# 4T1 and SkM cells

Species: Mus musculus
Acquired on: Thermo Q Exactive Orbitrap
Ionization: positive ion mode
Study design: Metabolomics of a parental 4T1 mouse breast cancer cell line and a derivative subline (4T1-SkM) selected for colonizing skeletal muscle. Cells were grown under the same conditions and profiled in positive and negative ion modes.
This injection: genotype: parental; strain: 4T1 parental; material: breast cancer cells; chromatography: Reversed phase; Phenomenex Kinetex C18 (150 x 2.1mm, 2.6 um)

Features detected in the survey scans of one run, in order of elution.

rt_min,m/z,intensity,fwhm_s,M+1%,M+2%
2.19,180.081,4.9e3,2,-,-
2.19,304.248,1.8e3,2,-,-
2.20,244.227,2.0e5,2,-,-
2.20,174.128,1.7e4,2,-,-
2.21,186.185,1.5e4,5,-,-
2.21,283.020,1.1e4,2,-,-
2.21,321.203,2.9e3,2,-,-
2.21,316.248,1.8e3,3,-,-
2.21,130.035,1.5e3,6,-,-
2.22,255.232,1.3e4,3,-,-
2.22,500.277,8.5e3,4,32,-
2.22,257.099,2.6e3,2,-,-
2.23,272.222,7.9e4,2,-,-
2.23,343.295,1.1e4,10,-,-
2.23,303.232,7.5e3,2,-,-
2.23,442.314,6.0e3,2,-,-
2.23,197.154,5.3e3,4,-,-
2.23,125.084,4.0e3,2,-,-
2.23,319.225,3.9e3,12,-,-
2.23,293.209,2.6e3,8,-,-
2.23,197.190,2.4e3,3,-,-
2.23,280.263,2.3e3,4,-,-
2.23,333.204,2.1e3,11,-,-
2.23,195.088,2.0e3,8,-,-
2.23,482.405,1.7e3,9,-,-
2.24,271.226,7.0e3,3,-,-
2.24,102.034,6.2e3,5,-,-
2.24,198.185,5.2e3,3,-,-
2.24,332.279,1.0e5,2,19,-
2.24,376.306,4.0e4,2,-,-
2.24,354.261,2.2e4,2,-,-
2.24,209.154,2.1e4,2,-,-
2.24,84.057,1.9e4,3,-,-
2.24,226.216,3.3e3,8,-,-
2.24,421.363,2.8e3,3,-,-
2.24,208.039,1.9e3,6,-,-
2.24,330.228,1.5e3,6,-,-
2.25,267.172,1.6e5,2,-,-
2.25,405.332,7.0e3,3,-,-
2.25,312.326,6.8e3,4,-,-
2.25,289.194,6.5e3,2,-,-
2.25,179.143,2.7e3,4,-,-
2.25,286.237,2.7e3,10,-,-
2.25,256.152,2.7e3,7,-,-
2.25,231.928,2.5e3,10,-,-
2.25,289.162,2.1e3,6,-,-
2.25,321.315,2.0e3,3,-,-
2.25,241.216,1.9e3,2,-,-
2.25,129.139,1.8e3,6,-,-
2.25,750.541,1.6e3,5,-,-
2.25,192.138,1.5e3,6,-,-
2.26,144.982,1.9e5,11,4,45
2.26,335.219,1.7e4,2,-,-
2.26,233.211,1.0e4,2,-,-
2.26,330.264,9.9e3,3,-,-
2.26,179.093,9.5e3,3,-,-
2.26,155.154,5.4e3,12,-,-
2.26,94.053,5.4e3,5,-,-
2.26,351.193,3.7e3,3,-,-
2.26,310.913,2.6e3,16,-,-
2.26,358.295,2.1e3,10,-,-
2.27,200.201,2.1e5,2,11,-
2.27,79.990,2.1e4,7,-,-
2.27,365.136,2.1e4,2,-,-
2.27,106.951,1.8e4,4,-,-
2.27,163.075,1.5e4,2,-,-
2.27,343.154,9.5e3,2,-,-
2.27,125.084,6.7e3,4,-,-
2.27,103.955,5.3e3,12,-,-
2.27,84.066,3.2e3,6,-,-
2.27,296.258,2.4e3,4,-,-
2.27,140.068,2.4e3,9,-,-
2.27,179.064,2.4e3,6,-,-
2.27,190.902,2.4e3,11,-,-
2.27,171.076,1.7e3,6,-,-
2.27,305.172,1.5e3,6,-,-
2.28,111.020,2.4e4,4,-,-
2.28,315.235,3.6e3,3,-,-
2.28,664.459,2.9e3,4,-,-
2.28,410.848,2.4e3,8,-,-
2.28,492.302,1.7e3,13,-,-
2.29,399.250,8.3e4,2,21,-
2.29,421.232,1.7e4,2,-,-
2.29,321.240,2.1e3,11,-,-
2.29,258.279,1.5e3,3,-,-
2.29,136.076,1.4e3,7,-,-
2.30,240.232,3.9e3,7,-,-
2.30,328.274,3.3e3,14,-,-
2.30,336.326,1.9e3,8,-,-
2.30,211.206,1.6e3,10,-,-
2.30,300.290,1.5e3,10,-,-
2.30,279.159,2.5e5,2,18,-
2.30,301.141,1.9e5,2,17,-
2.30,317.115,1.8e5,2,15,-
2.30,149.023,1.0e5,2,-,-
2.30,190.050,2.5e4,2,-,-
2.30,205.086,1.7e4,2,-,-
2.30,228.232,8.8e3,5,-,-
2.30,179.093,7.0e3,3,-,-
2.30,146.118,4.7e3,6,-,-
2.30,215.089,2.0e3,5,-,-
2.30,342.861,1.7e3,7,-,-
2.31,88.112,1.3e4,4,-,-
2.31,74.071,6.1e3,6,-,-
2.31,422.308,2.8e3,4,-,-
2.31,349.177,2.1e3,10,-,-
2.31,193.159,1.7e3,4,-,-
2.31,135.117,1.5e3,9,-,-
2.32,104.107,3.9e5,3,-,-
2.32,90.977,3.3e4,3,-,-
2.32,86.096,2.0e4,3,-,-
2.32,79.990,1.6e4,3,-,-
2.32,114.066,1.4e4,3,-,-
2.32,269.247,3.0e3,2,-,-
2.32,114.893,2.0e3,10,-,-
2.33,272.222,8.8e3,3,-,-
2.34,258.243,5.5e4,4,14,-
2.34,346.295,7.3e3,2,-,-
2.34,291.253,7.0e3,4,-,-
2.34,214.216,6.5e3,3,-,-
2.34,357.261,5.1e3,2,-,-
2.34,352.305,4.0e3,2,-,-
2.34,210.087,2.0e3,14,-,-
2.34,106.052,1.6e3,5,-,-
2.35,316.285,4.6e4,2,-,-
2.35,302.269,3.5e4,3,18,-
2.35,326.197,3.3e4,2,-,-
2.35,303.180,2.4e4,3,-,-
2.35,360.311,2.2e4,2,-,-
2.35,313.235,6.9e3,3,-,-
2.35,324.251,6.7e3,3,-,-
2.35,353.139,4.6e3,2,-,-
2.35,308.279,4.5e3,2,-,-
2.35,140.082,3.1e3,2,-,-
2.35,269.209,2.8e3,2,-,-
2.36,247.227,1.0e4,2,-,-
2.36,112.063,1.8e3,4,-,-
2.36,283.263,7.2e3,3,-,-
2.36,75.063,1.5e3,3,-,-
2.37,288.253,1.1e4,6,25,-
2.37,299.258,3.3e3,4,-,-
2.37,85.067,3.1e3,11,-,-
2.37,330.228,1.8e3,11,-,-
2.38,272.258,1.8e4,2,-,-
2.38,722.505,5.2e3,2,-,-
2.38,678.479,5.1e3,2,-,-
2.38,345.282,3.6e3,7,-,-
2.38,256.152,3.0e3,4,-,-
2.38,164.057,2.0e3,5,-,-
2.38,141.139,2.0e3,8,-,-
2.38,189.053,1.8e3,4,-,-
2.38,127.050,1.7e3,8,-,-
2.39,590.426,8.5e3,3,-,-
2.39,125.084,8.3e3,4,-,-
2.39,634.452,7.7e3,2,-,-
2.39,639.407,3.7e3,2,-,-
2.39,122.060,1.5e3,4,-,-
2.40,546.399,6.6e3,4,-,-
2.40,84.081,6.0e3,4,-,-
2.40,91.006,4.4e3,3,-,-
2.40,225.221,2.2e3,4,-,-
2.40,132.066,1.9e3,10,-,-
2.40,100.039,1.9e3,8,-,-
2.40,147.977,1.7e3,4,-,-
2.41,502.373,5.7e3,3,-,-
2.41,507.329,5.2e3,3,-,-
2.41,458.347,4.2e3,4,-,-
2.41,463.303,4.0e3,4,-,-
2.41,551.355,3.3e3,3,-,-
2.41,83.085,1.7e3,15,-,-
2.41,611.354,1.5e3,2,-,-
2.41,337.143,2.1e4,2,-,-
2.41,172.115,5.2e3,2,-,-
2.41,419.276,2.9e3,3,-,-
2.41,224.992,2.1e3,4,-,-
2.41,169.134,1.7e3,6,-,-
2.41,223.064,1.6e3,5,-,-
2.42,190.912,6.9e3,7,-,-
2.42,369.282,3.3e3,4,-,-
2.42,254.248,2.9e3,6,-,-
2.42,137.107,2.9e3,12,-,-
2.42,159.028,2.5e3,6,-,-
2.42,290.847,2.3e3,8,-,-
2.42,414.321,2.2e3,3,-,-
2.42,231.928,2.1e3,5,-,-
2.42,116.053,2.1e3,3,-,-
2.42,123.972,2.1e3,4,-,-
2.42,291.193,1.8e3,4,-,-
2.42,105.104,1.7e3,6,-,-
2.42,202.217,1.5e3,5,-,-
2.42,129.139,1.5e3,3,-,-
2.42,190.902,1.5e3,7,-,-
2.43,214.216,4.9e4,2,-,-
2.43,122.924,2.4e4,7,-,-
2.43,106.951,2.0e4,9,-,-
2.43,112.087,3.5e3,7,-,-
2.43,206.190,2.5e3,3,-,-
2.43,206.886,2.1e3,7,-,-
2.43,175.002,1.9e3,8,-,-
2.43,307.212,1.9e3,20,-,-
2.44,300.992,1.3e4,2,-,-
2.44,354.319,9.1e3,6,-,-
2.44,103.955,8.8e3,4,-,-
2.44,128.107,6.8e3,24,-,-
2.44,261.131,6.3e3,4,-,-
2.44,394.874,3.6e3,11,-,-
2.44,419.315,3.6e3,10,-,-
2.44,307.188,3.4e3,8,-,-
2.44,410.848,3.4e3,5,-,-
2.44,114.893,3.1e3,6,-,-
2.44,478.835,3.1e3,11,-,-
2.44,199.991,3.0e3,15,-,-
2.44,312.326,2.6e3,7,-,-
2.44,462.861,2.6e3,6,-,-
2.44,321.131,2.6e3,4,-,-
2.44,294.939,2.2e3,10,-,-
2.44,145.979,2.2e3,5,-,-
2.44,195.088,2.1e3,37,-,-
2.44,782.567,2.1e3,6,-,-
2.44,215.089,2.0e3,6,-,-
2.44,289.162,2.0e3,6,-,-
2.44,250.868,2.0e3,4,-,-
2.44,144.102,1.9e3,15,-,-
2.44,128.082,1.8e3,3,-,-
2.44,151.087,1.7e3,4,-,-
2.44,341.266,1.7e3,2,-,-
2.44,303.178,1.5e3,2,-,-
2.44,168.077,1.5e3,13,-,-
2.45,125.084,8.5e3,4,-,-
2.45,305.268,7.5e3,2,-,-
2.45,327.251,6.4e3,2,-,-
2.45,110.522,2.8e3,6,-,-
2.45,113.035,2.0e3,63,-,-
2.45,443.334,1.9e3,5,-,-
2.45,83.081,1.5e3,12,-,-
2.46,218.108,2.8e3,12,-,-
2.46,99.092,1.8e3,5,-,-
2.46,305.172,1.6e3,5,-,-
2.46,239.118,1.5e3,6,-,-
2.47,637.305,3.6e5,2,36,7
2.47,654.332,9.3e4,2,37,-
2.47,696.342,7.1e4,2,41,-
2.47,659.287,3.3e4,2,35,-
2.47,79.990,2.8e4,7,-,-
2.47,84.057,2.8e4,40,-,-
2.47,675.261,1.8e4,3,-,-
2.47,682.363,1.3e4,2,-,-
2.47,158.964,1.1e4,5,-,-
2.47,174.938,9.1e3,7,-,-
2.47,700.314,9.0e3,2,-,-
2.47,409.155,5.6e3,2,-,-
2.47,106.039,4.1e3,5,-,-
2.47,81.988,3.1e3,22,-,-
2.47,268.263,2.8e3,9,-,-
2.47,111.055,2.1e3,6,-,-
2.47,108.949,2.0e3,13,-,-
2.47,234.894,2.0e3,8,-,-
2.47,216.923,1.8e3,12,-,-
2.47,255.232,1.8e3,4,-,-
2.47,145.170,1.8e3,28,-,-
2.47,228.232,2.2e4,3,-,-
2.47,256.227,2.4e3,6,-,-
2.47,256.263,2.0e3,15,-,-
2.48,342.861,2.8e3,12,-,-
2.48,277.105,2.0e3,11,-,-
2.48,364.357,1.7e3,4,-,-
2.48,172.133,1.6e3,12,-,-
2.49,179.093,4.4e3,7,-,-
2.50,353.121,1.6e4,2,-,-
2.50,186.004,1.5e4,5,-,-
2.50,531.273,8.3e3,2,-,-
2.50,172.115,7.4e3,3,-,-
2.50,91.006,5.4e3,3,-,-
2.50,210.004,2.9e3,6,-,-
2.50,133.033,2.8e3,13,-,-
2.51,415.042,2.3e3,3,-,-
2.51,122.060,1.8e3,4,-,-
2.52,168.978,2.1e4,5,9,8
2.52,152.017,7.8e3,5,-,-
2.52,354.192,4.7e3,4,-,-
2.52,210.087,2.9e3,33,-,-
2.52,188.000,2.5e3,3,-,-
2.52,128.143,2.3e3,6,-,-
2.52,240.232,1.9e3,5,-,-
2.52,115.123,1.7e3,5,-,-
2.53,424.363,7.3e3,4,-,-
2.53,429.318,5.9e3,5,27,-
2.53,380.337,4.7e3,3,-,-
2.53,451.363,4.0e3,5,-,-
2.53,644.494,3.7e3,2,-,-
2.53,207.124,2.0e3,16,-,-
2.53,304.300,7.7e3,13,-,-
2.53,548.274,6.6e3,3,-,-
2.53,813.683,6.5e3,4,-,-
2.53,600.468,6.4e3,2,-,-
2.53,363.310,6.3e3,5,-,-
2.53,385.292,4.4e3,5,-,-
2.53,332.331,3.3e3,8,-,-
2.53,121.023,2.4e3,4,-,-
2.53,128.082,2.3e3,7,-,-
2.53,214.150,2.2e3,3,-,-
2.53,172.956,2.1e3,3,-,-
2.53,205.017,1.8e3,10,-,-
2.53,253.178,1.7e3,11,-,-
2.53,119.090,1.7e3,3,-,-
2.53,666.603,1.6e3,4,-,-
2.53,469.392,1.6e3,4,-,-
2.53,114.128,1.5e3,14,-,-
2.54,526.292,5.9e4,5,29,6
2.54,90.977,4.8e4,8,-,-
2.54,88.112,2.3e4,4,-,-
2.54,86.096,2.3e4,8,-,-
2.54,242.925,1.3e4,5,-,-
2.54,132.003,1.3e4,8,-,-
2.54,556.442,1.1e4,2,41,-
2.54,258.899,9.5e3,4,-,-
2.54,156.042,9.5e3,5,-,-
2.54,512.415,9.4e3,6,-,-
2.54,112.896,8.1e3,8,-,-
2.54,125.084,7.8e3,4,-,-
2.54,274.873,6.2e3,4,-,-
2.54,310.913,4.9e3,3,-,-
2.54,226.159,4.8e3,11,-,-
2.54,336.326,4.3e3,6,-,-
2.54,349.177,3.6e3,4,-,-
2.54,259.152,3.5e3,2,-,-
2.54,127.123,3.1e3,3,-,-
2.54,256.152,3.1e3,5,-,-
2.54,495.389,3.0e3,4,-,-
2.54,98.919,2.9e3,18,-,-
2.54,288.199,2.5e3,2,-,-
2.54,335.219,2.5e3,12,-,-
2.54,762.594,2.5e3,9,-,-
2.54,299.258,2.3e3,4,-,-
2.54,815.694,2.1e3,5,-,-
2.54,136.076,2.0e3,49,-,-
2.54,145.979,2.0e3,6,-,-
2.54,769.555,1.9e3,5,-,-
2.54,84.911,1.5e3,5,-,-
2.54,200.184,1.4e3,7,-,-
2.55,517.370,3.3e3,4,-,-
2.55,540.446,2.9e3,6,-,-
2.55,190.902,2.3e3,6,-,-
2.55,195.993,1.8e3,4,-,-
2.55,227.154,1.5e3,3,-,-
2.56,468.389,1.0e4,5,-,-
2.56,174.128,8.2e3,3,-,-
2.56,473.344,5.3e3,5,-,-
2.56,280.263,3.4e3,3,-,-
2.56,496.420,2.7e3,8,-,-
2.56,289.273,2.5e3,5,-,-
2.56,85.061,2.0e3,7,-,-
2.56,177.952,1.5e3,8,-,-
2.57,554.287,5.2e3,4,-,-
2.57,407.336,4.0e3,5,-,-
2.57,133.063,3.0e3,18,-,-
2.57,213.160,2.7e3,10,-,-
2.57,78.031,1.4e3,12,-,-
2.58,103.075,3.9e3,11,-,-
2.58,336.311,2.9e3,5,-,-
2.58,65.019,2.3e3,20,-,-
2.58,305.157,1.5e3,3,-,-
2.58,319.284,7.0e3,2,-,-
2.58,341.266,5.0e3,3,-,-
2.58,97.040,1.6e3,8,-,-
2.58,124.039,1.5e3,17,-,-
2.59,275.258,1.1e4,2,-,-
2.59,332.964,5.7e3,3,-,-
2.59,752.557,1.9e3,16,-,-
2.59,174.149,1.9e3,8,-,-
2.59,260.897,1.5e3,5,-,-
2.59,246.243,1.5e3,4,-,-
2.60,786.601,1.8e4,26,-,-
2.60,475.325,1.5e4,4,-,-
2.60,369.352,1.4e4,4,24,-
2.60,760.585,1.3e4,35,48,20
2.60,173.079,7.4e3,3,-,-
2.60,74.071,7.3e3,8,-,-
2.60,614.483,4.9e3,5,-,-
2.60,245.136,4.9e3,4,-,-
2.60,335.198,3.7e3,19,-,-
2.60,120.081,3.3e3,6,-,-
2.60,175.002,3.3e3,4,-,-
2.60,815.696,3.0e3,6,-,-
2.60,159.028,2.7e3,6,-,-
2.60,136.048,2.7e3,5,-,-
2.60,307.188,2.7e3,4,-,-
2.60,321.146,2.6e3,6,-,-
2.60,152.022,2.5e3,15,-,-
2.60,492.302,2.4e3,5,-,-
2.60,333.203,2.2e3,5,-,-
2.60,726.542,2.1e3,26,-,-
2.60,239.149,2.1e3,16,-,-
2.60,321.131,1.9e3,3,-,-
2.60,178.035,1.8e3,12,-,-
2.60,87.092,1.8e3,6,-,-
2.60,214.150,1.8e3,21,-,-
2.60,453.343,1.8e3,3,-,-
2.60,126.093,1.7e3,8,-,-
2.60,736.574,1.7e3,5,-,-
